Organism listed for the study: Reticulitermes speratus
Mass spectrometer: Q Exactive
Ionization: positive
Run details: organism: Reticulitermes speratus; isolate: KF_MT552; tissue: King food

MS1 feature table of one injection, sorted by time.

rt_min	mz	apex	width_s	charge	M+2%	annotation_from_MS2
25.95	624.557	3.3e5	7	-	-
25.95	438.267	3.1e5	16	-	-
25.95	500.426	3.0e5	10	-	-
25.95	282.279	3.0e5	10	-	-
25.95	834.651	2.5e5	8	-	-
25.98	338.359	1.5e6	12	1	-
25.98	497.316	1.3e6	14	1	-
25.98	338.277	4.7e5	14	-	-
25.98	338.417	4.5e5	10	-	-
25.98	466.374	3.5e5	12	-	-
25.98	296.295	3.3e5	7	-	-
25.98	304.263	2.9e5	51	-	-
25.98	338.381	2.6e5	8	-	-
25.98	338.394	2.5e5	10	-	-
25.98	482.352	2.5e5	14	-	-
26.01	338.400	3.8e5	17	-	-
26.27	419.316	2.5e6	53	1	5
26.62	409.329	3.6e5	11	1	-
26.62	517.368	2.6e5	11	1	-
26.62	471.300	2.6e5	13	1	-
26.65	404.373	3.6e5	10	-	-
26.68	338.342	3.3e6	14	1	3
26.68	750.563	2.6e5	22	1	-
27.11	934.641	9.6e5	9	1	20
27.27	547.520	8.5e5	9	1	-
27.73	352.357	4.1e5	10	1	-
27.99	801.553	1.4e6	9	1	15
28.23	527.859	6.0e5	7	-	-
28.35	673.528	2.7e5	11	1	-	SM 32:2;O2, C37H73N2O6P [M+H]+
28.63	527.859	2.2e6	13	-	-
28.63	379.014	1.4e6	7	-	-
28.63	378.978	7.1e5	8	-	-
28.63	275.118	5.2e5	403	-	-
28.63	467.803	3.6e5	8	-	-
28.63	362.991	3.6e5	7	-	-
28.63	393.066	3.5e5	10	-	-
28.63	359.947	2.8e5	8	-	-
28.63	350.982	2.8e5	10	-	-
28.81	429.373	3.6e5	10	1	-
29.08	444.405	1.6e7	11	1	5	C26H54NO4+
29.08	427.378	8.6e6	11	1	5	C26H51O4+
29.08	449.360	8.4e5	11	1	-
29.08	465.334	3.2e5	11	1	-
29.23	462.147	2.8e7	11	1	24
29.23	572.154	5.0e6	12	1	10
29.23	445.120	4.1e6	11	1	23
29.23	466.140	5.5e5	11	1	-
29.23	429.089	4.0e5	11	1	23
29.29	340.357	2.8e6	10	1	3
29.29	447.347	2.5e5	13	-	-
29.32	696.475	3.4e5	10	1	-
29.36	366.373	8.9e6	10	1	3
29.36	383.400	5.3e5	10	1	-
29.42	675.544	9.0e5	11	1	10	SM 32:1;O2, C37H75N2O6P [M+H]+
29.54	990.668	2.6e5	10	1	25
29.88	704.523	3.6e5	11	1	-	PC 30:1, C38H74NO8P [M+H]+
29.93	617.502	4.4e5	11	1	9
30.24	730.539	2.8e5	13	1	10	PC 32:2, C40H76NO8P [M+H]+
30.32	304.267	4.2e5	405	-	-
30.34	689.559	3.2e5	9	1	-
30.50	662.476	3.9e5	10	1	-	PE 30:1, C35H68NO8P [M+H]+
30.61	730.538	1.4e6	14	1	14	PC 32:2, C40H76NO8P [M+H]+
30.97	902.576	9.3e5	9	1	16	C47H85NO13P+
31.09	658.526	2.5e5	11	-	-
31.12	878.576	1.0e6	11	1	14	PI 36:3, C45H81O13P [M+NH4]+
31.18	522.150	3.3e5	9	1	32
31.21	701.560	7.7e5	12	1	11	SM 34:2;O2, C39H77N2O6P [M+H]+
31.21	688.492	4.4e5	10	1	-
31.28	756.554	8.3e5	24	1	11	PC 34:3, C42H78NO8P [M+H]+
31.31	555.854	6.1e6	6	-	-
31.31	527.859	2.2e6	6	-	-
31.31	379.014	1.2e6	6	-	-
31.31	261.066	6.5e5	41	1	-
31.31	378.978	6.3e5	6	-	-
31.31	338.342	4.5e5	8	-	-
31.31	362.991	4.0e5	8	-	-
31.31	467.802	3.6e5	8	-	-
31.31	243.019	3.6e5	22	-	-
31.31	393.066	3.0e5	6	-	-
31.31	294.149	2.8e5	12	1	-
31.42	676.492	2.5e5	11	1	-	PE 31:1, C36H70NO8P [M+H]+
31.45	744.554	8.9e5	16	1	15	C41H79NO8P+
31.55	806.570	3.5e5	12	1	23	PC 38:6, C46H80NO8P [M+H]+
31.70	643.518	2.9e5	13	1	10
31.77	782.570	4.5e6	11	1	14
31.83	472.436	6.2e5	11	1	-	C28H58NO4+
31.83	455.410	4.6e5	11	1	-	C28H55O4+
31.89	744.554	3.0e5	17	1	-	C41H79NO8P+
32.02	732.554	1.3e6	13	-	-
32.05	706.538	4.4e5	13	1	-	PC 30:0, C38H76NO8P [M+H]+
32.08	904.592	2.5e5	8	1	-
32.11	688.492	2.9e5	10	1	-
32.18	536.166	1.1e8	11	1	36
32.18	703.575	1.7e6	11	1	12
32.18	519.139	8.6e5	9	1	54
32.18	503.107	4.6e5	11	1	19
32.18	537.123	3.8e5	8	-	-
32.18	281.048	3.6e5	11	-	-
32.21	536.303	2.4e5	11	-	-
32.30	770.569	3.4e5	14	1	-
32.34	740.523	2.4e6	10	1	10	PE 36:4, C41H74NO8P [M+H]+
32.34	586.439	6.4e5	10	1	8
32.40	732.554	9.2e6	11	1	11
32.40	754.536	3.7e5	11	1	-
32.43	368.389	4.7e5	11	1	-
32.63	690.507	1.7e6	10	1	9
32.66	645.533	8.4e5	12	1	9
32.73	808.586	4.4e5	12	1	14
32.73	880.592	3.9e5	12	1	13	PI 36:2, C45H83O13P [M+NH4]+
32.85	413.378	8.2e5	12	1	-
32.88	720.554	2.5e5	15	1	-	PC 31:0, C39H78NO8P [M+H]+
32.92	782.570	3.8e5	12	1	-
32.95	717.591	2.7e5	11	1	-	SM 35:1;O2, C40H81N2O6P [M+H]+
32.98	690.507	3.7e6	11	1	10
32.98	712.489	3.8e5	11	1	-
33.07	758.570	1.3e7	12	1	12	PC 34:2, C42H80NO8P [M+H]+
33.07	780.552	5.3e5	12	1	-
33.10	880.592	3.5e5	10	1	13	C45H83O13P [M+NH4]+
33.20	746.570	2.8e6	17	1	11
33.23	808.586	1.3e6	12	1	17
33.23	554.478	4.3e5	10	1	-	C33H60O5 [M+NH4]+
33.26	444.420	5.7e5	11	1	-
33.40	812.545	2.5e5	16	1	28
33.43	784.586	6.3e7	8	1	13
33.43	806.567	2.0e6	10	1	-
33.43	822.542	7.3e5	8	1	17
33.43	795.575	5.7e5	8	2	-
33.43	943.559	3.0e5	10	1	-
33.59	746.570	2.7e6	10	1	11
33.59	444.420	4.1e5	10	1	-
33.59	738.505	2.7e5	12	1	-
33.59	724.572	2.7e5	10	1	-
33.62	716.523	1.9e6	14	1	11	C39H75NO8P+
33.62	427.394	2.5e5	12	1	-	C30H51O+
33.69	704.523	9.5e5	16	1	11
33.75	729.591	3.6e5	25	1	16	SM 36:2;O2, C41H81N2O6P [M+H]+
33.82	766.539	9.6e5	10	1	13	PE 38:5, C43H76NO8P [M+H]+
33.92	772.585	1.6e6	20	1	11	C43H83NO8P+
34.01	742.539	1.8e7	11	1	12	PE 36:3, C41H76NO8P [M+H]+
34.01	764.520	1.5e6	14	1	14	C41H76NO8P [M+Na]+
34.01	780.494	4.7e5	11	1	17
34.05	518.494	3.8e5	10	1	-
34.05	734.570	2.9e5	11	1	-
34.14	704.523	3.9e5	12	1	-
34.17	1194.819	2.0e6	10	1	37
34.33	760.585	3.5e6	13	1	13	PC 34:1, C42H82NO8P [M+H]+
34.33	810.601	6.9e5	15	1	16	PC 38:4, C46H84NO8P [M+H]+
34.33	530.478	2.8e5	13	1	-	DG 28:0, C31H60O5 [M+NH4]+
34.40	610.185	2.3e7	9	1	43
34.40	734.570	7.8e5	11	1	13
34.43	568.494	4.1e5	11	1	-
34.48	730.538	7.5e5	11	1	8	C40H77NO8P+
34.61	731.607	6.9e5	12	1	11	SM 36:1;O2, C41H83N2O6P [M+H]+
34.65	779.559	3.3e5	8	2	-
34.68	760.586	6.4e7	11	1	12	PC 34:1, C42H82NO8P [M+H]+
34.68	782.567	2.1e6	13	1	11	C42H82NNaO8P+
34.68	771.575	9.6e5	10	2	-
34.68	798.541	7.0e5	13	1	23
34.68	919.560	3.0e5	13	1	-
34.68	817.070	2.7e5	7	2	-
34.74	770.606	4.0e5	11	1	-
34.80	730.539	4.2e5	12	1	14	C40H77NO8P+
34.84	768.554	2.6e5	10	1	-	C43H78NO8P [M+H]+
34.87	718.539	7.6e5	10	1	12	PE 34:1, C39H76NO8P [M+H]+
34.97	786.602	1.2e8	10	1	13	PC 36:2, C44H84NO8P [M+H]+
34.97	808.583	3.3e6	10	1	-
34.97	824.557	1.5e6	10	1	17	C44H84KNO8P+
34.97	556.494	1.1e6	14	1	11	DG 30:1, C33H62O5 [M+NH4]+
34.97	945.576	4.4e5	10	1	-
34.97	805.576	3.8e5	10	2	-
34.97	843.087	3.0e5	10	2	-
34.97	809.083	2.4e5	10	-	-
35.00	797.590	1.3e6	10	2	-
35.00	538.520	7.1e5	10	1	-
35.00	1190.385	2.5e5	8	1	-
35.03	544.494	2.5e5	14	1	-	DG 29:0, C32H62O5 [M+NH4]+
35.10	673.565	3.8e5	14	1	-
35.13	726.544	3.6e5	10	1	-
35.17	810.595	3.9e5	22	1	-
35.17	490.426	2.7e5	12	1	-	C31H56NO3+
35.23	718.539	1.2e7	12	1	11	PE 34:1, C39H76NO8P [M+H]+
35.23	740.520	9.3e5	12	1	13
35.23	756.494	3.4e5	12	1	-
35.33	774.601	3.2e6	14	1	14
35.33	728.559	6.1e5	10	1	13
35.33	304.267	4.0e5	431	-	-
35.33	259.190	4.0e5	2287	-	-	C14H27O4+
35.40	812.617	6.2e5	13	1	14	C46H86NO8P [M+H]+
35.43	544.494	2.5e5	12	1	-
35.49	723.511	1.3e6	11	1	11
35.49	685.436	7.7e5	13	1	10
35.52	744.554	3.4e7	11	1	11
35.52	680.481	3.1e7	11	1	12
35.52	663.454	2.1e7	11	1	12
35.52	701.409	6.0e5	11	1	17
35.52	603.535	3.5e5	11	1	-	C39H72O5 [M+H-H2O]+
35.52	694.496	3.1e5	11	1	-
35.52	1342.929	2.4e5	8	1	59
35.56	766.536	1.8e6	13	1	-
35.56	582.509	1.2e6	12	1	8
35.56	782.510	7.3e5	11	1	14
35.56	1488.103	5.4e5	10	1	42
35.65	537.536	2.9e5	10	1	-
35.69	768.554	4.2e5	10	1	-
35.79	774.601	1.3e6	14	1	12
35.88	744.554	5.8e6	11	1	12
35.88	732.554	6.1e5	13	1	12	PE 35:1, C40H78NO8P [M+H]+
35.88	766.536	5.7e5	11	1	-
35.95	770.570	2.8e5	12	1	-	PE 38:3, C43H80NO8P [M+H]+
36.08	684.203	8.7e6	12	1	49
36.08	570.510	9.2e5	12	1	8	DG 31:1, C34H64O5 [M+NH4]+
36.08	634.541	4.7e5	10	1	13
36.17	558.509	3.2e5	13	1	-	DG 30:0, C33H64O5 [M+NH4]+
36.26	800.617	2.4e5	31	1	14	C45H87NO8P+
36.30	732.554	7.4e5	12	1	14	PE 35:1, C40H78NO8P [M+H]+
36.40	608.525	2.8e5	12	1	-
36.43	788.617	5.8e5	13	-	-	PC 36:1, C44H86NO8P [M+H]+
36.43	596.525	3.3e5	27	-	-
36.43	796.622	2.7e5	11	1	-
36.49	762.601	6.3e5	13	1	16	PC 34:0, C42H84NO8P [M+H]+
36.49	758.570	2.6e5	11	1	-
36.52	563.465	3.1e5	11	1	-
36.55	558.509	1.1e6	11	1	8	DG 30:0, C33H64O5 [M+NH4]+
36.59	728.559	3.1e5	10	1	-	C41H79NO7P+
36.62	772.622	2.8e5	12	1	-	PC O-36:2, C44H86NO7P [M+H]+
36.78	788.617	9.0e6	11	1	13	PC 36:1, C44H86NO8P [M+H]+
36.78	584.525	1.9e6	13	-	-	DG 32:1, C35H66O5 [M+NH4]+
36.78	810.599	3.6e5	11	1	-
36.78	589.480	2.9e5	15	1	-
36.87	660.578	7.8e5	10	1	9	C38H78NO7+
36.91	728.559	7.9e5	10	1	-
36.94	746.570	6.2e5	10	1	-
36.98	754.575	7.5e5	10	1	15
37.10	584.525	2.1e6	12	1	9	DG 32:1, C35H66O5 [M+NH4]+
37.10	589.480	3.3e5	12	1	10
37.17	730.575	1.5e6	12	1	11
37.17	572.525	4.8e5	14	1	6	DG 31:0, C34H66O5 [M+NH4]+
37.17	566.551	3.4e5	10	1	-
37.27	746.570	1.0e7	11	1	13
37.27	768.552	8.0e5	11	1	12
37.27	784.525	2.8e5	11	1	19
37.36	610.541	2.0e6	12	1	8
37.36	772.586	2.7e5	10	1	-
37.43	598.541	1.1e6	14	1	8	DG 33:1, C36H68O5 [M+NH4]+
37.56	636.557	3.0e6	11	1	10	DG 36:3, C39H70O5 [M+NH4]+
37.56	572.525	5.6e5	11	1	-	DG 31:0, C34H66O5 [M+NH4]+
37.56	641.512	3.9e5	11	1	-
37.68	758.222	2.5e6	11	1	56
37.78	760.585	2.8e5	11	1	13
37.78	565.567	2.4e5	10	1	-
37.81	772.585	3.2e5	9	1	-
37.87	610.541	3.4e5	13	1	-
38.19	586.541	4.2e5	10	1	-	DG 32:0, C35H68O5 [M+NH4]+
38.22	730.575	4.7e5	9	1	-	C41H81NO7P+
38.32	624.557	3.3e5	14	1	10	C38H70O5 [M+NH4]+
38.39	612.556	1.3e6	10	1	8
38.49	732.591	3.0e5	9	1	-
38.52	586.541	3.3e6	10	1	8
38.52	591.496	6.2e5	10	1	-
38.52	607.470	2.7e5	10	1	-
38.55	551.503	4.5e5	11	1	-
38.71	612.556	6.7e6	11	1	9	C37H74NO5+
38.71	617.512	7.9e5	11	1	11
38.71	688.609	7.6e5	11	1	10	C40H82NO7+
38.71	633.486	4.2e5	11	1	12
38.74	577.519	2.6e5	11	1	-
38.93	638.572	6.5e6	10	1	9	DG 36:2, C39H72O5 [M+NH4]+
38.93	643.527	7.4e5	10	1	8
38.93	659.501	4.1e5	10	1	10
38.93	339.289	2.4e5	10	1	-	C21H39O3+
39.03	832.241	6.8e5	10	1	63
39.09	600.556	3.2e5	14	1	-	DG 33:0, C36H70O5 [M+NH4]+
39.19	688.609	2.8e5	17	1	-
39.22	638.572	1.7e6	9	1	10
39.22	626.572	6.8e5	11	1	8	DG 35:1, C38H72O5 [M+NH4]+
39.31	555.854	2.3e6	9	-	-
39.31	527.859	6.9e5	9	1	-
39.59	626.572	7.0e5	9	1	9
40.13	906.260	2.8e5	9	1	85
40.25	614.572	3.2e6	11	1	11	DG 34:0, C37H72O5 [M+NH4]+
40.25	619.527	5.4e5	11	1	-
40.25	635.501	2.4e5	11	1	-
40.29	579.534	3.3e5	11	1	-
40.34	716.640	2.7e5	9	1	-
40.43	640.588	2.7e6	11	1	11	DG 36:1, C39H74O5 [M+NH4]+
40.43	645.543	3.5e5	9	1	-
40.67	304.267	3.7e5	165	-	-
40.92	544.509	3.7e5	8	1	-
41.06	647.459	1.3e6	10	1	11	C42H64O3P+
41.67	304.267	3.5e5	69	-	-
41.81	642.604	1.2e6	9	1	11	DG 36:0, C39H76O5 [M+NH4]+
43.03	304.216	2.6e5	107	-	-
43.83	304.267	3.7e5	166	-	-
43.89	304.216	2.4e5	74	-	-
44.90	304.217	2.5e5	40	-	-
45.20	304.267	3.7e5	39	-	-
46.03	304.216	2.4e5	92	-	-
46.39	898.786	3.5e5	10	1	20	TG 54:5, C57H100O6 [M+NH4]+
46.45	304.267	4.1e5	129	-	-
47.08	874.786	2.9e5	9	1	17	TG 52:3, C55H100O6 [M+NH4]+
47.14	900.802	8.1e5	7	1	20
47.79	876.802	8.1e5	8	1	18	TG 52:2, C55H102O6 [M+NH4]+
47.81	902.818	8.7e5	9	1	20
48.61	904.833	3.8e5	10	1	17	C57H110NO6+
48.61	304.267	3.7e5	107	-	-
50.61	304.219	2.7e5	708	-	-
51.64	304.263	2.4e5	39	-	-
52.01	304.267	3.8e5	48	-	-
52.62	304.234	3.7e5	700	1	-
53.91	304.267	3.6e5	53	-	-
55.14	304.267	4.1e5	90	-	-
55.72	304.267	3.6e5	51	-	-
56.29	262.050	6.3e5	575	-	-
56.81	234.134	3.1e5	2634	-	-	C10H20NO5+
57.05	304.267	4.1e5	106	-	-
57.41	243.019	3.2e5	742	-	-
58.19	327.008	4.9e5	1689	-	-
58.19	329.005	4.8e5	1767	1	-
58.19	304.267	3.9e5	11	-	-
58.51	304.267	3.6e5	28	-	-
58.97	304.267	3.9e5	20	-	-
59.04	294.149	3.1e5	288	-	-
59.06	573.900	1.4e6	200	1	-
59.06	571.905	2.9e5	178	-	-
59.12	513.843	2.8e5	151	1	-
59.27	414.173	4.4e5	340	-	-
59.47	280.097	3.7e5	288	-	-
